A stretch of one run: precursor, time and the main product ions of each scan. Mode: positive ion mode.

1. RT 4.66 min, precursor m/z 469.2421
469.236 (100), 467.282 (32), 467.234 (42), 389.287 (39), 260.179 (27), 225.111 (28), 223.176 (31), 183.100 (35), 181.087 (28), 140.069 (32)

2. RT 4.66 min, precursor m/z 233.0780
233.077 (100), 217.112 (25), 209.822 (21), 200.025 (29), 194.178 (28), 192.062 (41), 173.077 (27), 157.120 (21), 153.094 (44), 125.096 (34)

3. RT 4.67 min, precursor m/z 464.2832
452.139 (37), 429.251 (80), 429.193 (54), 427.241 (65), 417.235 (36), 305.141 (42), 279.116 (50), 245.139 (100), 216.088 (39), 125.100 (57)

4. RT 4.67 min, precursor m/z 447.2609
429.241 (29), 429.197 (35), 411.231 (29), 367.148 (20), 297.143 (22), 197.117 (18), 133.065 (100), 107.091 (21), 105.072 (21), 90.122 (18)

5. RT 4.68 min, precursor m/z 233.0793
233.082 (54), 217.109 (100), 210.104 (29), 198.126 (31), 177.046 (30), 173.083 (26), 153.075 (29), 111.038 (31), 101.060 (31), 97.099 (26)

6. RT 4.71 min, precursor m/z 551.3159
551.313 (100), 549.354 (89), 549.280 (77), 515.281 (75), 333.176 (61), 315.115 (57), 250.164 (57), 212.848 (70), 181.087 (63), 173.103 (68)

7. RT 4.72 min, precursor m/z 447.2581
429.244 (100), 411.232 (46), 259.154 (65), 246.137 (28), 245.138 (55), 241.145 (67), 228.130 (44), 227.127 (75), 203.126 (32), 139.108 (35)

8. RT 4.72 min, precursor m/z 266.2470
266.251 (100), 264.235 (31), 226.147 (35), 224.038 (29), 179.132 (28), 177.229 (43), 175.031 (39), 127.087 (35), 101.058 (30), 98.073 (38)

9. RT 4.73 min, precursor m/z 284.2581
284.256 (77), 253.077 (100), 251.098 (47), 236.095 (45), 208.988 (50), 177.131 (48), 135.117 (40), 103.046 (44), 99.084 (61), 83.084 (39)

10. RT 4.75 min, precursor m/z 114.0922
114.092 (100), 98.195 (18), 93.847 (22)

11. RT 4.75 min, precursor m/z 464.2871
447.238 (47), 362.776 (53), 354.236 (60), 307.221 (46), 273.108 (48), 265.115 (45), 167.104 (47), 161.067 (43), 149.058 (100), 97.026 (57)

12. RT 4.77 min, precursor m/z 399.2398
380.201 (100), 343.159 (67), 303.129 (66), 231.067 (97), 229.131 (69), 187.121 (77), 175.088 (91), 153.092 (66), 146.915 (78), 97.105 (88)

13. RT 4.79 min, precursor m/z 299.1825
299.185 (100), 278.147 (26), 241.097 (24), 191.107 (27), 181.157 (25), 166.037 (26), 145.121 (27), 141.014 (25), 133.107 (24), 92.858 (25)

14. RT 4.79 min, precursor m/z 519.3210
503.376 (76), 467.349 (79), 465.290 (71), 363.217 (78), 343.219 (77), 343.192 (71), 245.158 (91), 245.133 (82), 217.156 (76), 83.091 (100)

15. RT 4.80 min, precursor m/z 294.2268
277.170 (39), 215.063 (40), 212.129 (40), 179.110 (35), 171.137 (100), 163.152 (37), 162.100 (35), 145.099 (35), 135.121 (45), 131.107 (45)

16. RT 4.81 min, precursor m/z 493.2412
493.243 (100), 491.259 (19), 381.291 (20), 309.171 (17), 305.133 (27), 267.122 (20), 249.110 (29), 189.081 (17), 165.126 (21), 139.048 (16)

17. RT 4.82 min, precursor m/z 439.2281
439.232 (100), 437.245 (92), 341.169 (60), 337.197 (56), 264.212 (65), 253.153 (63), 203.143 (55), 181.090 (60), 169.089 (57), 141.927 (59)

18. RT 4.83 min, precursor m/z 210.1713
193.107 (45), 175.150 (43), 165.134 (41), 155.073 (46), 149.060 (86), 145.037 (47), 107.087 (50), 105.032 (73), 100.100 (100), 83.068 (47)

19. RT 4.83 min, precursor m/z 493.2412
493.241 (100), 305.133 (20), 273.167 (19), 259.090 (18), 232.141 (18), 231.179 (19), 192.155 (20), 179.070 (19), 123.114 (21), 110.105 (22)

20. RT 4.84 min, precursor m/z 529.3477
529.348 (100), 515.278 (13), 511.344 (17), 477.307 (13), 476.311 (13), 298.152 (13), 268.192 (12), 217.170 (12), 172.069 (15), 107.099 (16)

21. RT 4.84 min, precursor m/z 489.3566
453.332 (87), 453.249 (100), 245.136 (97), 227.126 (73), 199.120 (57), 198.235 (72), 169.086 (58), 165.085 (73), 163.115 (57), 153.089 (87)

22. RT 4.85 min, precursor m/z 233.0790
233.081 (57), 228.085 (33), 223.117 (38), 218.106 (40), 217.105 (100), 210.107 (36), 195.941 (28), 169.091 (32), 137.092 (38), 119.086 (35)

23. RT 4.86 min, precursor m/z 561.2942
559.322 (66), 511.014 (62), 401.222 (72), 373.194 (69), 231.123 (67), 228.129 (100), 189.152 (65), 186.081 (66), 127.040 (68), 117.073 (80)

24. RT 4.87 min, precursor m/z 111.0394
105.015 (100), 97.025 (69), 88.020 (79)

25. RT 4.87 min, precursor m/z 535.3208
535.326 (100), 533.303 (67), 518.326 (40), 517.340 (43), 459.272 (43), 435.227 (40), 419.238 (61), 223.132 (45), 168.110 (40), 97.072 (38)

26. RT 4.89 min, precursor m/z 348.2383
318.014 (50), 313.206 (100), 287.198 (57), 229.168 (68), 216.091 (64), 195.099 (60), 189.111 (54), 171.098 (75), 125.098 (50), 113.096 (52)

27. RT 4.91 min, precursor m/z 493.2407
493.240 (100), 447.412 (9), 249.108 (14), 245.115 (8), 241.166 (8), 231.146 (8), 227.129 (8), 185.111 (10), 167.109 (9), 160.059 (10)

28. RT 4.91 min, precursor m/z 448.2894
413.259 (56), 347.259 (45), 297.133 (57), 289.142 (44), 281.126 (42), 245.141 (48), 227.127 (69), 187.116 (45), 147.115 (43), 133.064 (100)

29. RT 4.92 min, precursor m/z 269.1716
251.174 (37), 251.117 (40), 245.074 (42), 236.117 (49), 233.221 (55), 223.133 (100), 157.112 (44), 154.119 (54), 151.104 (51), 121.106 (55)

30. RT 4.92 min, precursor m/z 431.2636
417.267 (54), 413.243 (83), 395.244 (54), 275.178 (47), 228.131 (46), 227.125 (100), 220.054 (48), 139.052 (46), 133.062 (81), 107.089 (58)

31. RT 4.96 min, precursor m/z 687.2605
687.261 (100), 685.388 (14), 685.330 (15), 669.438 (14), 637.903 (16), 557.363 (14), 367.220 (16), 268.163 (15), 173.098 (14), 135.098 (17)

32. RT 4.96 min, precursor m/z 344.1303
344.129 (100), 280.111 (16), 251.081 (21), 245.068 (12), 225.153 (13), 191.107 (12), 183.059 (18), 179.116 (14), 137.095 (12), 125.131 (12)

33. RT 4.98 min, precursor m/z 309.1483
307.126 (64), 277.124 (100), 267.102 (62), 229.104 (54), 216.099 (57), 178.077 (58), 163.079 (66), 155.086 (59), 82.923 (56), 81.112 (65)

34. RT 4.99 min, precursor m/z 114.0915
114.091 (100), 114.064 (15), 113.990 (26), 113.962 (16), 113.098 (12), 113.066 (17), 113.032 (23)

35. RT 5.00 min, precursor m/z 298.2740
298.270 (58), 282.266 (27), 280.263 (100), 279.230 (29), 263.234 (37), 251.252 (26), 237.090 (31), 197.200 (28), 194.067 (25), 106.073 (26)

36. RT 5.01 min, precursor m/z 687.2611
687.259 (100), 685.380 (56), 664.396 (52), 606.115 (45), 524.120 (50), 316.282 (79), 167.104 (46), 110.064 (45), 107.083 (47), 101.060 (47)

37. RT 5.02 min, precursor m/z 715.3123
715.321 (100), 713.421 (18), 712.357 (20), 550.032 (19), 513.290 (16), 501.304 (16), 407.241 (23), 333.223 (18), 267.093 (18), 209.154 (16)

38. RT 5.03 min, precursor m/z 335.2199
335.221 (100), 319.210 (33), 317.125 (35), 306.109 (36), 280.253 (36), 272.060 (36), 237.129 (36), 199.050 (37), 193.096 (36), 85.067 (35)

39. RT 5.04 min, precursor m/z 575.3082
573.307 (30), 557.293 (37), 539.286 (33), 415.232 (97), 401.219 (32), 397.226 (42), 387.199 (81), 227.129 (100), 181.125 (34), 177.052 (42)

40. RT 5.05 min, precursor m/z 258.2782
226.183 (57), 225.154 (71), 211.210 (100), 210.107 (74), 203.179 (57), 193.190 (59), 137.132 (61), 110.107 (58), 99.046 (71), 97.070 (65)

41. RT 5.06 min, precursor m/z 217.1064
204.114 (79), 203.061 (80), 199.070 (71), 193.102 (80), 186.113 (63), 184.100 (65), 176.093 (83), 173.079 (100), 166.088 (67), 165.090 (57)

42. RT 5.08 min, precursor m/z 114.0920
114.091 (100), 94.548 (20)

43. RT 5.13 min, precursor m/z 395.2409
395.242 (100), 393.708 (43), 385.663 (33), 365.056 (34), 335.167 (33), 334.134 (42), 171.101 (43), 163.117 (35), 135.082 (45), 85.064 (32)

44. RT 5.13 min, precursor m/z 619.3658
619.364 (85), 617.359 (72), 601.364 (59), 601.304 (67), 584.363 (63), 583.347 (100), 579.644 (62), 293.177 (66), 239.169 (59), 227.127 (83)

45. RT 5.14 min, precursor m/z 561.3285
561.334 (100), 559.378 (50), 559.333 (52), 527.330 (51), 355.210 (67), 316.194 (52), 236.172 (49), 235.083 (46), 171.107 (53), 155.106 (66)

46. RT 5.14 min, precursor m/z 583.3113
583.312 (100), 581.329 (33), 377.191 (29), 340.201 (25), 297.141 (26), 194.056 (25), 167.111 (25), 166.098 (29), 129.074 (26), 123.045 (27)

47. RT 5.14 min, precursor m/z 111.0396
99.016 (90), 97.033 (94), 96.007 (100), 90.009 (33), 83.062 (98)

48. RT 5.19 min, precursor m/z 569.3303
569.330 (100), 567.342 (19), 567.266 (12), 535.318 (13), 517.338 (13), 513.326 (14), 424.039 (13), 409.223 (19), 381.219 (14), 148.074 (13)

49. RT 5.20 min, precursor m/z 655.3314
655.337 (96), 639.385 (69), 635.435 (63), 635.335 (100), 587.332 (65), 409.269 (63), 225.120 (73), 218.138 (83), 151.077 (65), 123.100 (62)

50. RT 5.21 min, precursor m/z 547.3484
545.337 (56), 529.333 (56), 511.328 (47), 441.490 (51), 388.237 (46), 387.235 (74), 359.246 (51), 227.123 (54), 189.110 (100), 126.101 (74)

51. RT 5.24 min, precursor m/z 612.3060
612.309 (100), 609.321 (40), 549.394 (32), 409.225 (31), 375.942 (33), 356.210 (33), 317.210 (31), 255.112 (36), 189.095 (32), 177.076 (32)

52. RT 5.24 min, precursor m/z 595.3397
593.351 (71), 593.320 (100), 593.281 (65), 593.099 (71), 578.276 (66), 577.352 (92), 515.342 (71), 506.409 (68), 322.172 (66), 292.161 (85)

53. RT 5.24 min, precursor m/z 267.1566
257.113 (96), 226.072 (82), 223.069 (65), 209.923 (73), 149.140 (70), 141.135 (100), 135.082 (73), 131.001 (92), 125.060 (63), 111.921 (66)

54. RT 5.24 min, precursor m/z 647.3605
647.356 (89), 645.380 (92), 633.370 (62), 610.165 (55), 538.324 (60), 458.280 (59), 373.187 (56), 333.216 (100), 227.130 (62), 161.130 (54)

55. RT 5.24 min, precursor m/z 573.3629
537.344 (100), 399.240 (59), 246.141 (74), 229.147 (62), 227.157 (56), 209.152 (54), 189.117 (70), 165.092 (69), 155.103 (80), 149.097 (52)

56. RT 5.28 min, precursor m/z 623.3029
623.303 (100), 440.259 (14), 437.211 (18), 435.200 (18), 292.175 (13), 279.239 (16), 269.150 (13), 241.113 (13), 183.121 (13), 97.064 (15)

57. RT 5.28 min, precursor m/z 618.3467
618.338 (52), 601.314 (36), 584.301 (86), 583.306 (40), 413.216 (64), 397.219 (41), 241.159 (40), 227.129 (100), 227.107 (41), 125.094 (54)

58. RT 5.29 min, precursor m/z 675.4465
673.392 (100), 673.355 (73), 657.425 (63), 640.471 (52), 619.350 (63), 330.306 (84), 261.180 (62), 228.130 (51), 227.164 (51), 191.101 (53)

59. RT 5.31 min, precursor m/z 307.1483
264.085 (49), 263.081 (100), 245.076 (74), 227.057 (70), 193.091 (48), 153.023 (45), 151.106 (41), 141.052 (48), 107.078 (53), 98.105 (42)

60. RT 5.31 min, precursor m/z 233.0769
233.078 (100), 224.145 (19), 217.105 (22), 193.127 (26), 173.081 (43), 151.077 (30), 140.090 (13), 123.081 (13), 112.048 (33), 97.988 (36)

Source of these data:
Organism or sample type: Homo sapiens
Mass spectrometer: maXis
Study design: Skin swabs from a single volunteer were collected at psoriasis lesions and at nearby healthy skin to compare skin metabolites. The design is a pilot observational comparison of lesional versus healthy skin, with blanks and empty swabs.
Sample: extract: ethanol-water (1:1); clinical group: healthy; material: skin swab; method: C18 reverse phase, ESI positive, maXis
Dataset: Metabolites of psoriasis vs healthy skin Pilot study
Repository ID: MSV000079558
